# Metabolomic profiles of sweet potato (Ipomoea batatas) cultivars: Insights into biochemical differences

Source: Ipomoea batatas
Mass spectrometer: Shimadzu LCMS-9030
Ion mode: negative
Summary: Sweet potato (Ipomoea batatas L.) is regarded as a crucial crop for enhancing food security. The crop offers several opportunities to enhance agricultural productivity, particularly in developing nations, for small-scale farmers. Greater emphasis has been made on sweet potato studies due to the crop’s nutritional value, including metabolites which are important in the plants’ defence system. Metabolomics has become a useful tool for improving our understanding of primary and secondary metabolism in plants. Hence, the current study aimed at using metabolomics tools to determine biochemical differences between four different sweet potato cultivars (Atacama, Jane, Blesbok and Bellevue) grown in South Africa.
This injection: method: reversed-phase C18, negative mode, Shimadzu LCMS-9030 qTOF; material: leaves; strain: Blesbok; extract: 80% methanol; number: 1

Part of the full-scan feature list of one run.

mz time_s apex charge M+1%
581.4087 437 1.0e3 1 44
581.1470 437 9.3e2 - -
553.3163 437 1.6e3 - -
597.4572 437 1.5e3 - -
493.1367 437 1.3e3 - -
100.9331 437 3.7e3 - -
648.2766 437 2.5e3 - -
464.1514 437 2.3e3 - -
406.1461 437 2.1e3 1 41
579.5534 437 1.7e3 - -
279.1672 437 1.5e3 - -
132.9230 437 1.3e3 - -
595.8257 437 1.2e3 - -
696.3711 437 9.6e2 - -
819.5285 438 3.5e3 1 53
657.3688 438 2.6e3 1 41
580.1519 438 2.0e3 - -
130.9438 438 2.0e3 - -
144.9231 438 1.6e3 - -
375.1489 438 1.5e3 - -
683.4674 438 1.4e3 1 49
398.2301 438 9.8e2 - -
441.2539 438 3.2e3 - -
580.1117 438 1.5e3 - -
596.0212 438 1.4e3 - -
809.5014 438 1.3e3 1 54
535.3867 438 1.2e3 1 48
112.9853 438 1.1e3 - -
596.0033 438 2.4e3 - -
533.2898 438 2.2e3 - -
579.9240 438 2.0e3 - -
425.2701 438 1.4e3 - -
596.2165 438 1.3e3 - -
579.7930 438 1.2e3 - -
465.1533 438 1.1e3 - -
580.8082 438 1.0e3 - -
579.6100 438 1.0e3 - -
398.1150 438 3.2e3 - -
567.2856 438 1.7e3 1 36
581.4378 438 1.5e3 - -
595.8737 438 1.4e3 - -
397.1192 439 2.2e3 - -
475.2636 439 1.8e3 - -
596.2444 439 1.7e3 - -
477.4024 439 1.5e3 - -
440.2508 439 1.4e3 - -
445.8674 439 1.2e3 - -
596.0989 439 1.2e3 - -
481.3618 439 1.1e3 - -
395.2210 439 1.1e3 - -
596.4416 439 3.3e3 - -
278.2210 439 2.8e3 - -
567.3504 439 2.2e3 - -
445.9334 439 1.5e3 - -
595.0893 439 1.3e3 - -
136.8915 439 1.0e3 - -
445.3874 439 3.3e3 - -
544.2663 439 3.1e3 - -
134.8943 439 2.5e3 - -
485.2771 439 1.8e3 1 26
323.1900 439 1.2e3 - -
453.1980 439 1.2e3 - -
434.1852 439 1.0e3 - -
481.3903 439 2.6e3 - -
476.5080 439 1.7e3 - -
580.3938 439 1.4e3 - -
481.6006 439 1.3e3 - -
476.7740 439 1.2e3 3 69
446.1410 439 1.2e3 - -
477.8136 439 9.4e2 - -
501.2244 439 3.0e3 - -
575.2622 439 1.2e3 - -
595.1307 440 2.2e3 - -
481.8448 440 1.5e3 - -
481.9679 440 1.2e3 - -
482.0379 440 1.1e3 - -
477.1839 440 9.6e2 - -
595.8406 440 1.1e3 - -
476.8622 440 1.0e3 - -
806.3842 440 9.4e2 - -
481.7365 440 1.5e3 - -
608.2022 440 1.4e3 - -
574.2091 440 1.3e3 - -
559.2019 440 1.0e3 1 58
502.2285 440 9.2e2 - -
434.3501 440 1.5e3 - -
447.6102 440 1.3e3 2 77
953.5669 440 9.6e2 1 79
481.4121 441 3.5e3 2 54
509.2796 441 2.3e3 - -
922.5245 441 1.5e3 1 67
586.1642 441 1.3e3 1 45
442.2563 441 1.2e3 - -
477.6889 441 9.2e2 - -
476.4111 441 3.3e3 - -
578.2074 441 2.1e3 - -
445.7441 441 1.9e3 - -
595.5248 441 1.0e3 - -
477.4208 441 9.8e2 - -
607.1995 441 3.0e3 - -
446.3936 441 2.3e3 - -
446.4946 441 2.3e3 - -
447.5807 441 1.8e3 - -
595.4074 441 1.7e3 - -
596.4707 441 1.4e3 - -
445.5314 441 1.4e3 - -
901.4636 441 1.2e3 - -
503.1952 441 1.1e3 - -
585.1564 441 1.1e3 - -
528.1597 441 2.6e3 1 50
446.7219 441 2.5e3 1 41
596.1827 441 2.0e3 - -
476.3849 441 1.7e3 - -
481.7504 441 1.4e3 - -
937.4881 441 1.3e3 1 51
482.4635 441 1.1e3 - -
913.4645 442 3.8e3 1 52
445.8762 442 3.5e3 - -
446.8369 442 2.2e3 - -
482.3617 442 2.2e3 - -
447.3725 442 1.4e3 - -
944.5065 442 1.2e3 1 59
479.2505 442 1.0e3 - -
595.5783 442 9.4e2 - -
448.0138 442 9.2e2 - -
543.1679 442 3.6e3 1 41
446.0226 442 2.3e3 - -
445.6045 442 2.0e3 - -
543.2144 442 1.9e3 - -
445.6207 442 1.6e3 - -
447.0690 442 1.5e3 - -
482.0742 442 1.3e3 - -
595.1091 442 1.2e3 - -
200.8587 442 1.1e3 - -
581.4125 442 1.1e3 - -
448.0472 442 9.6e2 - -
482.3871 442 3.5e3 - -
445.8352 442 2.9e3 - -
482.6751 442 2.7e3 3 51
446.7740 442 2.5e3 - -
446.6003 442 2.4e3 2 81
481.6091 442 1.6e3 - -
446.1279 442 1.5e3 - -
483.1963 442 1.3e3 - -
980.5279 442 1.3e3 1 55
446.9440 442 1.2e3 - -
601.1599 442 1.2e3 - -
902.4691 442 9.8e2 - -
481.9210 442 2.1e3 - -
446.6475 442 2.0e3 - -
482.7775 442 1.9e3 - -
595.8334 442 1.8e3 - -
482.9211 442 1.7e3 - -
481.7215 442 1.7e3 - -
447.1735 442 1.5e3 2 78
482.2038 442 1.4e3 3 53
483.3621 442 1.2e3 - -
482.4899 442 1.2e3 - -
445.6822 443 3.0e3 - -
482.0026 443 2.0e3 - -
597.1778 443 1.8e3 - -
476.1811 443 1.7e3 - -
447.6394 443 1.4e3 - -
481.5850 443 1.4e3 - -
579.3952 443 1.4e3 - -
481.6405 443 1.4e3 - -
447.6931 443 1.1e3 - -
481.6731 443 1.1e3 - -
481.3496 443 3.6e3 2 45
564.1816 443 2.4e3 - -
481.3793 443 2.3e3 - -
481.8031 443 2.1e3 - -
446.0510 443 2.0e3 - -
566.1350 443 1.9e3 1 42
446.5470 443 1.7e3 - -
595.5606 443 1.6e3 - -
482.7025 443 1.5e3 - -
481.5410 443 1.5e3 - -
481.8311 443 1.4e3 - -
482.5129 443 1.3e3 - -
477.6605 443 1.1e3 - -
581.3378 443 9.9e2 - -
481.4276 443 3.7e3 - -
985.5056 443 3.5e3 1 64
445.7859 443 3.4e3 - -
893.4882 443 2.5e3 - -
446.6265 443 2.3e3 2 49
446.5221 443 2.1e3 - -
555.3997 443 1.8e3 - -
433.3477 443 1.6e3 - -
446.8677 443 1.5e3 3 88
483.1633 443 1.3e3 - -
596.0224 443 1.3e3 - -
482.8556 443 2.9e3 - -
482.8019 443 2.1e3 - -
481.6904 443 1.5e3 - -
910.5247 443 1.4e3 - -
446.4686 443 1.3e3 - -
483.0616 443 1.2e3 - -
597.0376 443 1.0e3 - -
